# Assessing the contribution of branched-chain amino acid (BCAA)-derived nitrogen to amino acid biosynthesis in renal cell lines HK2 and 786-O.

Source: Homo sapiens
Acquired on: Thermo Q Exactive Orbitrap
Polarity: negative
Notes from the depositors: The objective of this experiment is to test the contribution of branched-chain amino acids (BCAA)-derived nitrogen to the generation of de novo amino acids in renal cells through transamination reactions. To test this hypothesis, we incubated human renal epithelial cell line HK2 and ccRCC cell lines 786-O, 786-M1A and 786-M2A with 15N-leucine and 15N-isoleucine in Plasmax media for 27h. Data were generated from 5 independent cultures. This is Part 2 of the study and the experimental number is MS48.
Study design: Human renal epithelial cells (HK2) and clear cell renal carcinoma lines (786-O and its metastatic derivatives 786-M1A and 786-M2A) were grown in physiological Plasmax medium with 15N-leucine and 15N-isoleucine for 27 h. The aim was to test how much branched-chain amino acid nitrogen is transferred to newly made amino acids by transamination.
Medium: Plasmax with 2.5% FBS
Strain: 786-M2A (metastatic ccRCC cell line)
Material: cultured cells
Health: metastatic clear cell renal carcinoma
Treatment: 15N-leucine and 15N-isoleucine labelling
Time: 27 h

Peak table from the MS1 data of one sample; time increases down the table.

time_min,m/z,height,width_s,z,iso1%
17.99,150.962,7.4e4,18,-,-
17.99,130.964,6.0e4,48,-,-
18.01,125.900,2.4e5,14,-,-
18.01,80.965,1.6e5,130,-,-
18.01,115.003,5.8e4,13,-,-
18.01,142.051,5.5e4,272,-,-
18.03,116.928,5.6e5,11,-,-
18.05,136.962,1.1e5,56,-,-
18.05,114.936,6.1e4,77,-,-
18.07,140.965,1.8e5,69,-,-
18.07,178.975,6.0e4,68,-,-
18.09,84.009,6.1e5,96,-,-
18.09,100.982,1.0e5,29,-,-
18.11,306.076,5.8e4,38,-,-
18.16,734.733,5.5e4,23,-,-
18.18,125.900,2.1e5,18,-,-
18.18,115.040,2.0e5,47,-,-
18.20,101.981,2.5e5,25,-,-
18.20,102.064,1.7e5,128,-,-
18.20,134.973,5.6e4,11,-,-
18.22,129.092,5.3e5,5,-,-
18.22,367.881,9.8e4,37,-,-
18.22,564.791,5.8e4,28,-,-
18.24,95.986,3.5e5,13,-,-
18.24,405.846,6.3e4,56,-,-
18.28,134.985,1.3e5,86,-,-
18.30,115.003,6.9e4,18,-,-
18.30,450.841,6.2e4,27,-,-
18.33,347.885,1.2e5,27,-,-
18.33,612.796,9.0e4,30,-,-
18.35,157.123,8.3e5,24,-,-
18.35,121.029,6.2e5,22,-,-
18.37,129.092,5.2e5,11,-,-
18.37,138.019,4.4e5,34,-,-
18.37,101.981,2.7e5,48,-,-
18.37,458.828,6.0e4,21,-,-
18.39,105.936,6.9e5,64,-,-
18.39,123.902,6.4e5,20,-,-
18.39,103.999,3.3e5,5,-,-
18.39,156.951,1.2e5,14,-,-
18.39,78.959,1.0e5,186,-,-
18.39,364.873,7.2e4,46,-,-
18.41,125.900,2.2e5,31,-,-
18.41,76.970,1.8e5,25,-,-
18.45,200.933,8.9e4,64,-,-
18.45,344.877,7.3e4,63,-,-
18.49,121.029,6.0e5,10,-,-
18.49,311.891,6.9e4,67,-,-
18.52,397.859,7.7e4,28,-,-
18.54,417.855,7.5e4,34,-,-
18.56,115.003,7.5e4,15,-,-
18.58,80.012,5.0e5,25,-,-
18.60,121.029,6.1e5,9,-,-
18.60,138.019,4.3e5,10,-,-
18.63,146.966,3.9e5,23,-,-
18.69,505.987,6.4e4,75,-,-
18.71,129.092,4.9e5,20,-,-
18.71,120.972,2.7e5,58,-,-
18.75,123.902,5.1e5,13,-,-
18.78,95.980,2.9e5,22,-,-
18.86,95.980,2.8e5,13,-,-
18.88,96.977,2.1e5,77,-,-
18.88,80.917,2.0e5,50,-,-
18.91,157.123,8.6e5,31,-,-
18.91,129.092,5.3e5,17,-,-
18.91,76.970,1.9e5,30,-,-
18.91,125.900,1.8e5,36,-,-
18.91,114.934,9.2e4,177,-,-
18.95,123.902,4.7e5,5,-,-
18.95,120.972,2.8e5,11,-,-
18.95,85.029,2.1e5,63,-,-
18.95,96.960,8.7e4,224,-,-
18.97,115.040,1.8e5,15,-,-
18.97,272.883,1.4e5,67,-,-
18.97,115.003,7.8e4,37,-,-
19.03,138.019,4.1e5,87,-,-
19.08,95.980,2.4e5,9,-,-
19.08,78.919,1.6e5,85,-,-
19.10,96.977,2.1e5,23,-,-
19.12,80.917,1.8e5,12,-,-
19.12,101.981,1.6e5,23,-,-
19.16,157.123,8.5e5,5,-,-
19.16,120.972,2.9e5,13,-,-
19.18,123.902,4.6e5,17,-,-
19.21,146.966,6.2e5,47,-,-
19.23,76.970,1.8e5,17,-,-
19.25,121.029,6.1e5,36,-,-
19.31,116.959,2.0e5,10,-,-
19.33,288.886,9.0e4,260,-,-
19.36,120.972,3.0e5,14,-,-
19.36,76.970,1.8e5,9,-,-
19.38,85.029,2.5e5,84,-,-
19.38,115.003,7.7e4,6,-,-
19.40,115.040,2.0e5,50,-,-
19.44,134.961,2.4e5,89,-,-
19.51,76.970,1.8e5,18,-,-
19.53,123.902,4.3e5,8,-,-
19.53,120.972,3.4e5,14,-,-
19.53,107.934,2.7e5,13,-,-
19.57,105.936,5.3e5,7,-,-
